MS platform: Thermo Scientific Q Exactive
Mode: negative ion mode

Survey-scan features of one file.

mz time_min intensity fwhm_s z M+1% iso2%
168.832 7.18 6.7e4 9 - - -
118.030 7.18 6.6e4 67 - - -
233.045 7.18 6.5e4 13 - - -
163.840 7.18 6.3e4 14 - - -
222.991 7.18 6.2e4 7 - - -
120.045 7.18 5.9e4 14 - - -
154.881 7.18 5.8e4 16 - - -
186.041 7.18 5.7e4 6 - - -
160.040 7.18 5.1e4 19 - - -
311.912 7.18 4.6e4 12 - - -
231.062 7.18 4.2e4 6 - - -
123.020 7.18 4.2e4 14 - - -
176.981 7.18 4.1e4 20 - - -
275.981 7.18 3.9e4 6 - - -
129.092 7.20 3.5e5 120 1 7 -
135.895 7.20 2.2e5 19 - - -
150.886 7.20 2.0e5 14 - - -
143.071 7.20 1.6e5 96 - - -
270.798 7.20 1.4e5 14 - - -
134.036 7.20 1.2e5 62 - - -
94.030 7.20 8.7e4 36 - - -
173.045 7.20 8.0e4 9 - - -
165.837 7.20 7.3e4 13 - - -
149.024 7.20 7.2e4 62 - - -
192.030 7.20 5.7e4 13 - - -
213.052 7.20 5.7e4 25 - - -
194.046 7.20 5.6e4 9 - - -
328.757 7.20 4.0e4 10 - - -
171.139 7.23 3.8e5 362 - - -
138.020 7.23 3.0e5 73 - - -
74.962 7.23 1.1e5 61 - - -
86.025 7.23 9.3e4 128 - - -
122.025 7.23 8.1e4 36 - - -
127.040 7.23 8.0e4 227 - - -
126.904 7.23 6.6e4 17 - - -
212.839 7.23 6.0e4 12 - - -
272.795 7.23 4.9e4 13 - - -
326.760 7.23 4.5e4 12 - - -
191.858 7.23 4.4e4 7 - - -
211.036 7.23 4.2e4 36 - - -
220.179 7.23 4.1e4 74 - - -
304.872 7.23 3.9e4 10 - - -
268.801 7.25 2.0e5 14 - - -
250.981 7.25 1.6e5 14 - - -
265.075 7.25 1.4e5 173 - - -
263.063 7.25 1.3e5 12 - - -
266.804 7.25 1.2e5 14 - - -
189.861 7.25 7.4e4 10 - - -
252.978 7.25 7.2e4 16 - - -
207.047 7.25 6.2e4 17 - - -
250.145 7.25 5.5e4 96 - - -
187.061 7.25 4.7e4 19 - - -
76.959 7.25 4.6e4 30 - - -
228.026 7.25 3.9e4 39 - - -
389.291 7.28 1.9e5 67 - - -
165.050 7.28 4.9e4 55 - - -
243.082 7.30 3.1e5 36 - - -
154.062 7.30 2.7e5 38 1 9 -
89.043 7.30 1.5e5 36 - - -
121.944 7.30 1.2e5 67 - - -
182.057 7.30 5.7e4 36 - - -
112.052 7.32 3.5e5 74 - - -
115.070 7.32 1.8e5 229 - - -
152.035 7.32 9.9e4 96 - - -
235.954 7.32 9.1e4 64 - - -
79.939 7.32 6.5e4 12 - - -
95.010 7.32 5.3e4 39 - - -
286.912 7.32 5.0e4 23 - - -
116.080 7.32 4.9e4 96 - - -
124.040 7.32 3.9e4 115 - - -
306.058 7.35 3.9e5 9 1 9 -
74.024 7.35 2.5e5 41 - - -
235.072 7.35 1.9e5 10 - - -
113.055 7.35 8.6e4 151 - - -
186.104 7.35 7.0e4 117 - - -
250.835 7.35 5.4e4 15 - - -
390.294 7.35 4.5e4 61 - - -
248.838 7.35 4.0e4 13 - - -
111.020 7.37 1.9e5 58 - - -
96.977 7.37 1.3e5 70 - - -
303.083 7.37 9.1e4 9 - - -
110.025 7.37 5.6e4 33 - - -
321.103 7.37 5.5e4 9 - - -
89.035 7.37 5.0e4 36 - - -
119.947 7.40 3.8e5 67 - - -
98.061 7.40 2.6e5 12 - - -
135.031 7.40 1.6e5 10 - - -
144.111 7.40 6.6e4 98 - - -
156.005 7.40 5.0e4 91 - - -
199.170 7.42 3.2e5 354 - - -
246.056 7.42 3.2e5 41 - - -
82.030 7.42 7.3e4 71 - - -
302.066 7.44 2.5e5 9 - - -
326.111 7.44 1.8e5 9 - - -
304.063 7.44 8.4e4 7 - - -
200.889 7.44 7.6e4 39 - - -
256.851 7.44 5.6e4 25 - - -
258.848 7.44 5.5e4 25 - - -
94.951 7.44 5.3e4 61 - - -
266.089 7.44 4.9e4 7 - - -
329.085 7.44 4.9e4 7 - - -
95.010 7.44 4.7e4 16 - - -
151.062 7.44 4.6e4 32 - - -
140.963 7.47 1.1e5 29 - - -
261.067 7.47 7.0e4 30 - - -
85.999 7.49 1.5e5 118 - - -
198.892 7.52 1.0e5 42 - - -
156.998 7.54 7.0e4 115 - - -
304.857 7.54 4.7e4 25 - - -
165.019 7.54 4.0e4 93 - - -
238.885 7.59 6.3e4 41 - - -
176.984 7.62 1.4e5 84 - - -
176.002 7.62 1.1e5 13 - - -
156.001 7.62 1.1e5 117 - - -
156.965 7.62 7.9e4 54 - - -
152.046 7.62 5.2e4 12 - - -
159.066 7.62 5.2e4 95 - - -
232.979 7.62 4.9e4 90 - - -
240.882 7.62 4.8e4 38 - - -
151.061 7.64 5.7e4 48 - - -
231.135 7.66 4.4e4 12 - - -
141.070 7.69 1.3e5 20 - - -
103.006 7.69 4.4e4 7 - - -
114.031 7.71 1.3e5 10 - - -
97.004 7.71 1.1e5 10 - - -
214.995 7.71 8.6e4 9 - - -
193.013 7.71 4.8e4 9 - - -
239.040 7.71 4.6e4 9 - - -
145.050 7.74 7.2e4 19 - - -
255.089 7.74 5.6e4 9 - - -
92.006 7.74 4.3e4 22 - - -
242.014 7.74 3.9e4 9 - - -
185.043 7.76 1.4e5 12 - - -
132.057 7.79 4.2e4 15 - - -
140.963 7.81 1.4e5 42 - - -
103.074 7.81 1.2e5 12 - - -
182.923 7.81 4.6e4 49 - - -
78.986 7.81 4.0e4 10 - - -
313.098 7.83 8.6e4 10 - - -
180.926 7.86 1.5e5 51 - - -
141.071 7.86 1.3e5 20 - - -
359.152 7.86 8.3e4 13 - - -
95.010 7.86 5.0e4 18 - - -
134.973 7.88 4.7e4 75 - - -
246.898 7.91 9.1e4 47 - - -
205.098 7.93 4.3e5 9 1 11 -
307.112 7.93 1.2e5 13 - - -
117.056 7.93 1.1e5 96 - - -
281.108 7.93 4.9e4 19 - - -
235.072 7.96 7.7e4 12 - - -
196.994 7.98 8.8e4 141 - - -
262.929 7.98 5.9e4 45 - - -
210.041 7.98 4.7e4 13 - - -
244.109 7.98 4.4e4 9 - - -
270.942 8.03 9.0e4 54 - - -
222.937 8.03 7.4e4 54 - - -
163.082 8.03 5.6e4 18 - - -
286.891 8.08 6.1e4 45 - - -
151.061 8.08 5.1e4 21 - - -
141.071 8.13 1.2e5 4 - - -
101.981 8.13 5.5e4 64 - - -
145.971 8.13 4.0e4 58 - - -
218.006 8.15 1.1e5 36 - - -
294.904 8.15 4.7e4 33 - - -
188.939 8.17 9.9e4 52 - - -
100.986 8.17 4.1e4 77 - - -
127.001 8.25 1.6e5 110 1 13 -
151.026 8.25 1.0e5 13 - - -
259.113 8.25 8.8e4 14 - - -
151.061 8.25 6.2e4 7 - - -
98.949 8.25 4.8e4 75 - - -
91.031 8.25 4.5e4 20 - - -
194.046 8.27 1.0e5 13 - - -
88.040 8.29 3.7e5 11 - - -
303.081 8.29 2.6e5 9 - - -
240.085 8.29 2.2e5 11 1 12 -
276.062 8.29 2.1e5 11 - - -
219.101 8.29 1.7e5 10 - - -
244.100 8.29 1.4e5 9 - - -
459.196 8.29 1.0e5 7 - - -
298.044 8.29 8.5e4 13 - - -
364.124 8.29 8.4e4 10 - - -
445.200 8.29 8.3e4 7 - - -
153.103 8.29 8.3e4 10 - - -
321.081 8.29 7.0e4 10 - - -
278.059 8.29 6.4e4 11 - - -
318.029 8.29 6.1e4 9 - - -
320.026 8.29 4.9e4 14 - - -
132.045 8.29 4.5e4 19 - - -
262.067 8.29 4.1e4 13 - - -
134.025 8.29 3.9e4 117 - - -
322.077 8.32 3.0e5 10 - - -
322.088 8.32 1.8e5 11 - - -
140.964 8.32 1.6e5 29 - - -
382.110 8.32 8.0e4 10 - - -
346.050 8.32 5.3e4 11 - - -
344.070 8.32 4.1e4 11 - - -
181.073 8.37 1.8e5 10 - - -
123.989 8.37 7.3e4 71 - - -
236.992 8.37 7.0e4 55 - - -
